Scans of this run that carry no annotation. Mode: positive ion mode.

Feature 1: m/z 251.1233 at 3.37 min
msms <- data.frame(mz_values = c(92.950, 135.104, 168.070, 169.070, 183.091, 192.866, 195.084, 210.102, 219.081, 220.086, 221.083, 222.087, 224.781, 228.917, 234.102, 235.100, 236.106, 237.111),
  intensity_values = c(270, 258, 420, 294, 324, 312, 336, 546, 264, 276, 2771, 870, 414, 300, 1110, 3779, 10000, 1824))

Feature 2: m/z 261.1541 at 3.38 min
msms <- data.frame(mz_values = c(98.975, 131.062, 132.068, 133.074, 145.076, 146.082, 158.089, 159.094, 171.092, 172.100, 173.105, 187.126, 202.147, 215.155, 216.160, 243.151, 244.154, 245.157),
  intensity_values = c(220, 1058, 4089, 362, 1914, 492, 348, 476, 268, 294, 333, 259, 207, 4441, 598, 10000, 1847, 208))

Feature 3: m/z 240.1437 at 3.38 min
msms <- data.frame(mz_values = c(91.052, 91.069, 93.054, 104.049, 106.065, 107.070, 108.081, 109.080, 116.049, 118.063, 130.070, 132.066, 133.076, 134.080, 206.101, 208.098, 223.124, 224.125),
  intensity_values = c(763, 440, 1053, 393, 6763, 440, 4465, 426, 6009, 754, 529, 1199, 10000, 543, 697, 562, 5322, 768))

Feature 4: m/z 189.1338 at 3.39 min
msms <- data.frame(mz_values = c(56.920, 80.996, 85.969, 104.047, 119.069, 130.175, 131.058, 131.139, 132.069, 132.099, 132.956, 133.073, 143.061, 145.077, 146.068, 160.111, 162.116, 186.135),
  intensity_values = c(1119, 1045, 1219, 1268, 1542, 1020, 2686, 1094, 10000, 1094, 2015, 2561, 1219, 1816, 1144, 1816, 945, 1094))

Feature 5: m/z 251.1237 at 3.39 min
msms <- data.frame(mz_values = c(55.969, 87.996, 132.086, 133.075, 150.964, 152.151, 181.999, 203.206, 214.910, 216.946, 221.031, 221.085, 225.109, 235.095, 236.106, 237.104, 238.107, 249.192),
  intensity_values = c(1082, 887, 1017, 1169, 952, 1039, 866, 801, 866, 844, 844, 3140, 995, 4395, 10000, 1970, 1970, 974))

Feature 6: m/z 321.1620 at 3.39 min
msms <- data.frame(mz_values = c(133.075, 175.173, 185.111, 221.083, 234.096, 235.098, 236.108, 236.151, 237.108, 238.120, 248.103, 262.118, 263.139, 277.076, 293.178, 294.185, 303.156, 308.135),
  intensity_values = c(455, 514, 573, 1154, 901, 1929, 10000, 489, 1053, 707, 649, 623, 581, 472, 1963, 851, 927, 986))

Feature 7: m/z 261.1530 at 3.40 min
msms <- data.frame(mz_values = c(98.973, 119.059, 131.058, 131.084, 132.067, 133.074, 145.041, 145.076, 152.966, 159.094, 172.102, 173.118, 215.154, 216.156, 235.096, 243.151, 244.154, 246.100),
  intensity_values = c(1973, 681, 2291, 861, 3472, 1069, 750, 3430, 792, 681, 722, 944, 3125, 1083, 1931, 10000, 1500, 722))

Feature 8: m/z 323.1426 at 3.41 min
msms <- data.frame(mz_values = c(120.093, 139.165, 195.074, 207.088, 211.102, 221.079, 234.092, 235.100, 235.978, 236.107, 237.105, 250.125, 251.128, 294.108, 295.110, 305.139, 308.127, 321.168),
  intensity_values = c(714, 742, 1155, 813, 770, 2739, 884, 3423, 784, 10000, 2168, 2283, 1598, 1897, 1184, 813, 1726, 898))

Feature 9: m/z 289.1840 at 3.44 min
msms <- data.frame(mz_values = c(131.060, 132.067, 133.078, 145.078, 146.083, 160.101, 171.087, 172.100, 198.088, 199.127, 201.134, 210.937, 215.151, 243.065, 271.182, 272.185, 273.198, 289.186),
  intensity_values = c(1527, 3176, 853, 1595, 1306, 757, 1238, 1499, 784, 1128, 1031, 743, 1431, 1128, 10000, 1802, 1472, 935))

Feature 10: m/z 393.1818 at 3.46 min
msms <- data.frame(mz_values = c(45.919, 87.919, 101.056, 125.059, 137.094, 149.025, 155.118, 165.091, 166.101, 168.933, 183.103, 211.099, 212.102, 221.079, 235.100, 236.104, 273.155, 277.109),
  intensity_values = c(369, 392, 339, 844, 684, 381, 410, 963, 523, 386, 1481, 10000, 1938, 381, 589, 1719, 374, 814))

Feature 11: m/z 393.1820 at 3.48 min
msms <- data.frame(mz_values = c(97.064, 105.021, 109.100, 120.098, 121.067, 123.078, 125.058, 137.097, 138.108, 147.078, 165.090, 166.089, 183.102, 210.093, 211.099, 212.101, 236.107, 263.130),
  intensity_values = c(391, 246, 387, 251, 268, 479, 809, 743, 268, 360, 1556, 435, 932, 308, 10000, 2325, 1530, 396))

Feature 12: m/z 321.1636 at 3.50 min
msms <- data.frame(mz_values = c(235.098, 247.099, 248.107, 249.109, 262.120, 274.133, 275.131, 291.162, 292.164, 293.166, 302.154, 303.162, 304.163),
  intensity_values = c(454, 473, 2827, 365, 210, 378, 368, 10000, 1689, 289, 327, 2091, 819))

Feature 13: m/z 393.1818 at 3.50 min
msms <- data.frame(mz_values = c(60.892, 102.060, 125.057, 137.097, 152.173, 165.094, 177.070, 183.103, 184.106, 211.100, 212.105, 228.877, 236.098, 237.100, 263.124, 278.119, 373.258, 378.195),
  intensity_values = c(826, 841, 718, 1345, 811, 1238, 902, 1865, 1636, 10000, 1851, 718, 1132, 978, 718, 765, 1101, 1009))

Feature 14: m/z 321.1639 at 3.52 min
msms <- data.frame(mz_values = c(196.089, 235.100, 247.102, 248.106, 249.109, 260.111, 261.115, 262.118, 274.134, 275.134, 288.139, 290.160, 291.162, 292.165, 293.170, 302.155, 303.161, 304.165),
  intensity_values = c(528, 784, 462, 2329, 735, 275, 398, 381, 667, 473, 253, 245, 10000, 1356, 281, 320, 3062, 1003))

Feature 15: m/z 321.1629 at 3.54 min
msms <- data.frame(mz_values = c(196.091, 211.103, 235.102, 236.110, 246.107, 248.106, 249.112, 251.085, 263.128, 274.128, 275.128, 288.145, 290.287, 291.160, 292.165, 302.166, 303.163, 304.164),
  intensity_values = c(794, 710, 610, 953, 527, 3428, 1053, 1078, 736, 1121, 619, 527, 510, 10000, 1798, 594, 3528, 544))

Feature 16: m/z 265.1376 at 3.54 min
msms <- data.frame(mz_values = c(133.068, 143.999, 145.010, 145.074, 149.927, 171.106, 185.853, 189.136, 198.889, 221.082, 223.102, 231.139, 235.098, 236.105, 237.107, 250.123, 251.132, 263.152),
  intensity_values = c(768, 814, 845, 1198, 860, 768, 999, 1367, 814, 1414, 799, 922, 3948, 10000, 1106, 2766, 845, 906))

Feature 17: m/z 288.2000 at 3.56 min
msms <- data.frame(mz_values = c(131.059, 132.067, 133.069, 145.075, 145.098, 146.083, 159.090, 172.094, 173.109, 187.128, 242.058, 243.186, 244.191, 270.197, 271.183, 272.187, 273.188),
  intensity_values = c(294, 1423, 311, 1019, 207, 456, 252, 207, 221, 283, 342, 2598, 397, 570, 10000, 1196, 587))

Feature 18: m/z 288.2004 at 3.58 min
msms <- data.frame(mz_values = c(105.045, 132.067, 133.077, 142.020, 144.941, 145.077, 146.078, 172.095, 173.113, 187.122, 213.141, 236.063, 243.186, 244.191, 269.159, 271.181, 272.184, 273.182),
  intensity_values = c(288, 1825, 448, 252, 302, 1464, 746, 275, 261, 325, 256, 265, 3284, 1002, 256, 10000, 1971, 728))

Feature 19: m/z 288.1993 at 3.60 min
msms <- data.frame(mz_values = c(47.984, 131.056, 132.067, 133.073, 145.076, 159.090, 171.054, 171.092, 212.106, 240.075, 241.085, 242.063, 243.183, 244.187, 255.148, 271.182, 272.177, 273.154),
  intensity_values = c(952, 1299, 2390, 928, 2297, 1368, 998, 1137, 1137, 1903, 1230, 1554, 1438, 2228, 1021, 10000, 3225, 1044))

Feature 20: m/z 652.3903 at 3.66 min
msms <- data.frame(mz_values = c(133.098, 172.987, 175.093, 177.111, 177.141, 178.111, 327.225, 351.003, 353.226, 358.975, 397.252, 422.892, 442.874, 459.256, 514.760, 539.999, 622.026, 623.036),
  intensity_values = c(848, 934, 1003, 900, 831, 865, 848, 831, 969, 865, 900, 883, 848, 934, 917, 2180, 10000, 1937))

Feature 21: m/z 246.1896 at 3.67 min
msms <- data.frame(mz_values = c(82.870, 88.011, 92.054, 114.126, 115.132, 131.059, 131.949, 132.067, 133.076, 134.078, 135.087, 144.080, 145.078, 167.911, 199.144, 200.116, 227.940, 230.173),
  intensity_values = c(554, 856, 721, 906, 1040, 1091, 772, 1376, 10000, 1158, 654, 705, 671, 604, 705, 638, 839, 570))

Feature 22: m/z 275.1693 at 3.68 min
msms <- data.frame(mz_values = c(131.061, 132.069, 133.076, 137.015, 145.076, 146.083, 156.071, 171.090, 172.101, 173.108, 216.159, 229.171, 230.178, 248.106, 251.953, 257.166, 258.168, 259.173),
  intensity_values = c(969, 2625, 870, 263, 2050, 616, 259, 420, 397, 433, 259, 4634, 745, 388, 272, 10000, 1348, 335))

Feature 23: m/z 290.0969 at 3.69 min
msms <- data.frame(mz_values = c(117.042, 133.077, 159.089, 159.875, 173.104, 183.085, 209.104, 221.199, 243.054, 244.050, 245.083, 246.084, 247.100, 248.103, 271.180, 272.091, 273.078, 274.084),
  intensity_values = c(1115, 557, 525, 568, 514, 1038, 525, 590, 557, 525, 10000, 1946, 853, 874, 688, 710, 7114, 1957))

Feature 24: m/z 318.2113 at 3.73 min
msms <- data.frame(mz_values = c(119.063, 119.080, 123.115, 133.080, 134.079, 157.081, 203.121, 213.115, 235.096, 240.086, 257.970, 263.125, 264.142, 276.118, 283.179, 291.167, 299.224, 299.308),
  intensity_values = c(5933, 7474, 6151, 5933, 9011, 5383, 10000, 4944, 8127, 5495, 5495, 10000, 5165, 7579, 8127, 9228, 6151, 5933))

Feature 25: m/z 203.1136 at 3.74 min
msms <- data.frame(mz_values = c(120.044, 135.056, 147.056, 148.063, 149.067, 161.071, 162.079, 174.080, 175.086, 187.089),
  intensity_values = c(349, 219, 4844, 10000, 824, 2448, 534, 329, 284, 243))

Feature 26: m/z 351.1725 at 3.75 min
msms <- data.frame(mz_values = c(84.036, 211.105, 212.091, 235.097, 236.108, 237.079, 237.111, 238.106, 241.168, 247.100, 248.111, 263.135, 274.123, 275.146, 303.164, 306.134, 336.159, 349.165),
  intensity_values = c(1834, 1261, 1605, 3612, 10000, 1576, 5244, 1289, 1806, 1261, 1490, 1432, 1749, 1691, 4814, 1375, 3525, 2092))

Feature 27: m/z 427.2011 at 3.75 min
msms <- data.frame(mz_values = c(89.121, 190.189, 211.093, 225.103, 225.134, 226.106, 227.814, 236.121, 243.113, 262.985, 263.987, 269.012, 274.978, 290.894, 292.072, 368.056, 373.224, 391.231),
  intensity_values = c(924, 1113, 945, 10000, 1533, 1030, 714, 756, 1050, 819, 924, 798, 672, 693, 945, 672, 693, 651))

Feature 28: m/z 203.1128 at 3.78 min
msms <- data.frame(mz_values = c(107.061, 119.065, 133.074, 134.045, 135.059, 143.060, 147.054, 148.024, 148.063, 154.033, 159.095, 161.071, 161.128, 162.080, 175.086, 185.108, 187.084, 188.094),
  intensity_values = c(902, 885, 869, 869, 1426, 934, 8051, 853, 10000, 885, 1082, 3887, 902, 1213, 1197, 1328, 1656, 869))

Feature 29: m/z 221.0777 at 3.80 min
msms <- data.frame(mz_values = c(95.900, 100.981, 104.055, 117.043, 132.068, 140.051, 145.005, 167.057, 171.054, 171.078, 179.204, 185.065, 193.061, 194.072, 199.998, 209.007, 218.081, 219.066),
  intensity_values = c(1692, 2192, 1269, 2230, 1730, 1847, 1192, 3038, 1808, 1423, 2038, 2115, 1923, 10000, 1538, 1462, 1730, 1462))

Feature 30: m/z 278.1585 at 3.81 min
msms <- data.frame(mz_values = c(98.974, 128.953, 133.073, 146.080, 158.088, 159.066, 170.084, 200.097, 205.072, 222.102, 223.112, 234.085, 236.120, 237.117, 248.136, 252.146, 265.112, 276.136),
  intensity_values = c(3422, 3691, 3019, 2818, 3623, 3555, 3221, 3623, 3890, 4428, 10000, 2886, 4496, 5839, 3958, 3087, 2953, 3019))

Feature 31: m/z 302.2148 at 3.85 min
msms <- data.frame(mz_values = c(131.061, 132.067, 133.079, 145.078, 146.085, 159.095, 172.102, 187.123, 209.148, 257.203, 258.200, 261.116, 267.178, 267.203, 284.208, 285.198, 286.201, 287.204),
  intensity_values = c(951, 1656, 245, 905, 353, 299, 652, 345, 215, 2408, 433, 253, 314, 219, 548, 10000, 2788, 445))

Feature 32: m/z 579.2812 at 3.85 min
msms <- data.frame(mz_values = c(158.961, 172.987, 213.013, 224.924, 248.104, 289.147, 290.152, 291.166, 296.151, 299.780, 374.062, 412.868, 439.158, 527.219, 535.229, 536.246, 540.752, 562.267),
  intensity_values = c(2470, 2710, 3133, 2830, 3133, 3193, 5601, 10000, 2530, 2590, 2650, 2830, 2650, 2530, 4396, 3735, 3071, 3071))

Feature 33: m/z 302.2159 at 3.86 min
msms <- data.frame(mz_values = c(131.060, 132.067, 145.078, 159.092, 257.202, 258.205, 282.210, 284.211, 285.197, 286.202),
  intensity_values = c(390, 778, 1019, 307, 3240, 456, 220, 246, 10000, 1127))

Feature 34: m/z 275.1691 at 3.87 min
msms <- data.frame(mz_values = c(131.060, 132.069, 133.073, 144.061, 145.076, 146.079, 147.088, 157.075, 159.091, 171.092, 173.107, 187.122, 215.155, 216.159, 225.143, 243.151, 244.154),
  intensity_values = c(873, 4417, 833, 220, 1412, 539, 276, 288, 458, 338, 647, 220, 4927, 431, 217, 10000, 2271))

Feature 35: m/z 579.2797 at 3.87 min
msms <- data.frame(mz_values = c(173.128, 247.100, 262.983, 274.961, 286.953, 291.169, 292.174, 302.228, 356.970, 374.978, 406.894, 412.812, 436.067, 535.228, 536.249, 537.286, 545.252, 562.267),
  intensity_values = c(4234, 6125, 6848, 5587, 4505, 6397, 7119, 4234, 4595, 5315, 5136, 4234, 5407, 6217, 10000, 4326, 4685, 5046))

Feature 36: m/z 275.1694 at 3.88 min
msms <- data.frame(mz_values = c(74.004, 105.989, 131.060, 132.067, 133.075, 145.075, 146.081, 159.092, 171.095, 172.095, 173.107, 187.123, 201.138, 215.156, 216.160, 229.136, 243.151, 244.155),
  intensity_values = c(251, 263, 1462, 4907, 847, 1556, 811, 668, 425, 300, 409, 474, 385, 5610, 705, 340, 10000, 2236))

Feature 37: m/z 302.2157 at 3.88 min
msms <- data.frame(mz_values = c(105.070, 132.070, 133.072, 145.069, 185.109, 188.126, 201.156, 209.128, 210.985, 245.091, 248.142, 257.200, 258.205, 272.110, 284.212, 285.070, 285.196, 286.200),
  intensity_values = c(600, 1583, 1187, 1798, 707, 875, 635, 587, 576, 587, 600, 2759, 792, 695, 1091, 600, 10000, 2266))

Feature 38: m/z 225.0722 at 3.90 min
msms <- data.frame(mz_values = c(102.032, 112.106, 130.044, 132.062, 133.082, 153.045, 154.048, 155.060, 165.792, 180.055, 181.059, 198.066, 199.071, 199.102, 199.998, 208.058, 209.055, 210.112),
  intensity_values = c(286, 347, 585, 536, 280, 6904, 908, 274, 335, 10000, 658, 9702, 914, 305, 293, 603, 457, 402))

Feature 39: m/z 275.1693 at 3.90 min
msms <- data.frame(mz_values = c(58.022, 119.093, 131.060, 132.066, 133.072, 145.076, 146.079, 163.038, 170.083, 172.096, 187.120, 212.236, 215.157, 216.157, 233.084, 243.150, 243.202, 259.166),
  intensity_values = c(784, 864, 816, 3169, 2017, 2368, 1440, 864, 960, 944, 816, 944, 3967, 896, 864, 10000, 1152, 1104))

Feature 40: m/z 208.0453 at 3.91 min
msms <- data.frame(mz_values = c(60.051, 72.073, 115.054, 130.044, 131.062, 142.951, 143.063, 149.051, 156.068, 157.081, 167.063, 170.074, 184.085, 192.063, 193.057, 194.070, 195.086),
  intensity_values = c(5396, 5923, 6841, 5000, 3289, 3948, 7896, 6055, 6445, 5264, 7896, 4868, 10000, 6313, 4736, 7368, 7764))

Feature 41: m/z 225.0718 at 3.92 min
msms <- data.frame(mz_values = c(45.914, 100.967, 106.022, 121.981, 130.039, 132.066, 153.045, 154.052, 155.062, 171.070, 180.056, 181.057, 188.170, 198.066, 199.069, 199.105, 200.992, 208.051),
  intensity_values = c(500, 534, 523, 590, 423, 500, 5972, 1636, 567, 456, 8330, 512, 467, 10000, 1090, 490, 456, 823))

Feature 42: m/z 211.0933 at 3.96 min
msms <- data.frame(mz_values = c(130.050, 130.966, 133.038, 140.048, 142.077, 153.043, 166.059, 166.808, 167.063, 167.973, 168.065, 183.080, 184.088, 185.067, 185.085, 193.062, 194.072, 195.078),
  intensity_values = c(1335, 1466, 1387, 2382, 2487, 3718, 1335, 1413, 4738, 1413, 2513, 3718, 10000, 2670, 2356, 2225, 7411, 3405))

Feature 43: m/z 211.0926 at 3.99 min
msms <- data.frame(mz_values = c(78.070, 121.911, 131.896, 140.048, 149.042, 157.081, 159.049, 166.054, 167.059, 182.080, 183.081, 184.087, 185.072, 185.095, 194.071, 195.076, 196.090, 197.070),
  intensity_values = c(1516, 1741, 1870, 2418, 1580, 2547, 1709, 1644, 3870, 1516, 2773, 10000, 3354, 2838, 9220, 5546, 1677, 1483))

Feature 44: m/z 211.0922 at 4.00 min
msms <- data.frame(mz_values = c(104.090, 118.064, 119.054, 140.047, 143.058, 156.071, 157.074, 167.061, 170.072, 183.085, 184.087, 184.125, 185.088, 193.059, 194.070, 195.081, 196.072, 197.092),
  intensity_values = c(2156, 4358, 2569, 4680, 4313, 2249, 6331, 7891, 3626, 2891, 9404, 2569, 2615, 3855, 10000, 7113, 5735, 2156))

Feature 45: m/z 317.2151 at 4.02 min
msms <- data.frame(mz_values = c(132.069, 143.056, 145.078, 146.081, 148.077, 159.085, 160.084, 173.102, 187.113, 193.948, 199.124, 215.149, 243.189, 268.074, 293.982, 299.214, 300.214, 315.205),
  intensity_values = c(3286, 600, 1721, 665, 691, 600, 613, 808, 795, 626, 639, 1160, 1187, 639, 639, 10000, 2620, 743))

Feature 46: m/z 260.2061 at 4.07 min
msms <- data.frame(mz_values = c(59.031, 74.021, 98.975, 107.013, 107.960, 123.984, 128.141, 133.076, 134.089, 140.006, 145.073, 158.075, 158.996, 165.092, 185.103, 191.032, 216.159, 243.158),
  intensity_values = c(627, 557, 668, 654, 724, 641, 1351, 10000, 696, 529, 1086, 696, 878, 710, 668, 599, 668, 766))

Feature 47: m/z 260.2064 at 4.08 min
msms <- data.frame(mz_values = c(92.049, 94.910, 98.978, 116.989, 128.149, 132.068, 133.076, 134.077, 146.068, 150.068, 158.999, 165.092, 166.067, 171.073, 172.107, 181.134, 183.131, 185.106),
  intensity_values = c(925, 1079, 906, 963, 1888, 751, 10000, 1619, 906, 963, 790, 828, 886, 1098, 790, 771, 963, 848))

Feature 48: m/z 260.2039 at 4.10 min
msms <- data.frame(mz_values = c(98.974, 105.041, 118.052, 119.065, 125.987, 128.060, 128.148, 129.143, 133.076, 134.100, 135.078, 140.105, 145.077, 171.093, 177.012, 215.082, 215.166, 243.152),
  intensity_values = c(1611, 1157, 889, 1116, 930, 744, 806, 1116, 10000, 826, 744, 1013, 1116, 744, 1198, 1013, 868, 847))

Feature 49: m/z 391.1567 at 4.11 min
msms <- data.frame(mz_values = c(98.974, 113.908, 118.052, 149.021, 164.925, 166.885, 181.096, 229.001, 233.083, 234.093, 235.100, 236.105, 247.092, 248.101, 348.181, 371.269, 373.134, 376.140),
  intensity_values = c(1955, 2273, 2046, 3637, 1955, 1910, 2455, 2183, 7776, 10000, 4137, 2138, 2000, 1955, 2183, 2046, 1864, 2228))

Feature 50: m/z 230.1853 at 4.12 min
msms <- data.frame(mz_values = c(131.064, 132.068, 133.077, 142.063, 145.069, 146.078, 158.087, 165.961, 176.150, 186.126, 187.129, 200.141, 200.170, 201.149, 202.162, 203.170, 215.154, 228.084),
  intensity_values = c(1330, 1579, 1176, 1610, 1145, 1114, 1424, 1485, 1083, 3776, 1702, 10000, 2198, 2754, 1579, 1362, 1610, 1610))

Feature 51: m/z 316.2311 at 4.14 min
msms <- data.frame(mz_values = c(131.059, 132.069, 145.076, 146.083, 271.219, 272.222, 299.213, 300.216, 301.218),
  intensity_values = c(310, 1037, 944, 223, 2673, 745, 10000, 2000, 299))

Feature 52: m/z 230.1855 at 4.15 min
msms <- data.frame(mz_values = c(78.091, 127.952, 133.100, 145.073, 146.049, 148.125, 149.054, 159.096, 169.078, 171.112, 186.067, 186.128, 187.138, 200.145, 201.148, 202.045, 202.158, 215.153),
  intensity_values = c(2832, 2832, 3963, 4842, 2769, 2769, 2641, 2391, 3460, 2327, 2454, 7987, 2704, 7171, 10000, 2327, 2769, 3082))

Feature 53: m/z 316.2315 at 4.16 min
msms <- data.frame(mz_values = c(131.061, 132.068, 133.074, 145.076, 271.219, 272.223, 298.230, 299.214, 300.216, 301.217),
  intensity_values = c(345, 1100, 260, 582, 2593, 496, 282, 10000, 1941, 310))

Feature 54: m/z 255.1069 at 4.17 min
msms <- data.frame(mz_values = c(109.927, 115.950, 143.063, 155.974, 169.076, 173.961, 175.023, 183.092, 197.071, 197.117, 198.076, 200.085, 210.155, 211.081, 212.093, 213.102, 223.798, 240.092),
  intensity_values = c(1454, 1035, 1256, 1182, 1158, 1133, 1232, 986, 10000, 1158, 3424, 1133, 1207, 1133, 6109, 2389, 1084, 4582))

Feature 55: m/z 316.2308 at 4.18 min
msms <- data.frame(mz_values = c(131.978, 132.069, 133.073, 145.077, 146.082, 173.111, 187.120, 199.815, 230.169, 243.186, 257.206, 269.203, 271.217, 272.220, 297.197, 299.213, 300.216, 301.212),
  intensity_values = c(227, 812, 272, 828, 317, 391, 231, 238, 227, 302, 224, 280, 2625, 731, 328, 10000, 2737, 335))

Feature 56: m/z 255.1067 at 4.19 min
msms <- data.frame(mz_values = c(131.067, 137.031, 151.017, 164.035, 165.920, 169.078, 191.964, 197.070, 197.091, 198.072, 199.122, 208.062, 212.095, 214.143, 215.149, 218.972, 240.087, 241.090),
  intensity_values = c(1385, 854, 901, 854, 1409, 1224, 1016, 10000, 1085, 1593, 970, 1271, 1108, 1385, 1039, 1362, 1616, 1016))

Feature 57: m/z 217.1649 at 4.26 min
msms <- data.frame(mz_values = c(92.050, 119.059, 131.060, 132.068, 133.071, 145.076, 146.083, 147.089, 159.092, 161.105),
  intensity_values = c(218, 516, 1564, 10000, 1015, 4314, 731, 216, 465, 232))

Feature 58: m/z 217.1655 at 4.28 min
msms <- data.frame(mz_values = c(119.059, 120.065, 131.061, 132.068, 133.073, 145.076, 146.083, 147.087, 159.089),
  intensity_values = c(718, 215, 1973, 10000, 1088, 4119, 1115, 236, 350))

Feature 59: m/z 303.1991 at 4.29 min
msms <- data.frame(mz_values = c(113.059, 124.079, 131.059, 132.068, 133.070, 145.079, 158.976, 172.093, 173.107, 183.125, 241.178, 250.078, 257.199, 258.199, 277.102, 285.196, 286.199, 301.227),
  intensity_values = c(584, 627, 656, 2634, 684, 1766, 612, 656, 612, 712, 584, 784, 3748, 1225, 612, 10000, 1254, 1311))

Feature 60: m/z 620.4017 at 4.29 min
msms <- data.frame(mz_values = c(204.985, 245.938, 248.911, 289.944, 290.936, 331.959, 333.952, 351.952, 413.970, 415.974, 455.985, 475.991, 477.986, 478.991, 540.005, 541.005, 558.012, 559.014),
  intensity_values = c(712, 1072, 750, 773, 666, 1439, 819, 1103, 1547, 2305, 1624, 2183, 4548, 1011, 10000, 1860, 3115, 704))

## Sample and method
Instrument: impact
Method: injection 20 uL
Material: sea surface water
Extract: C18 solid-phase filter
Project: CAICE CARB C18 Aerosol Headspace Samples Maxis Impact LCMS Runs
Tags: CAICE
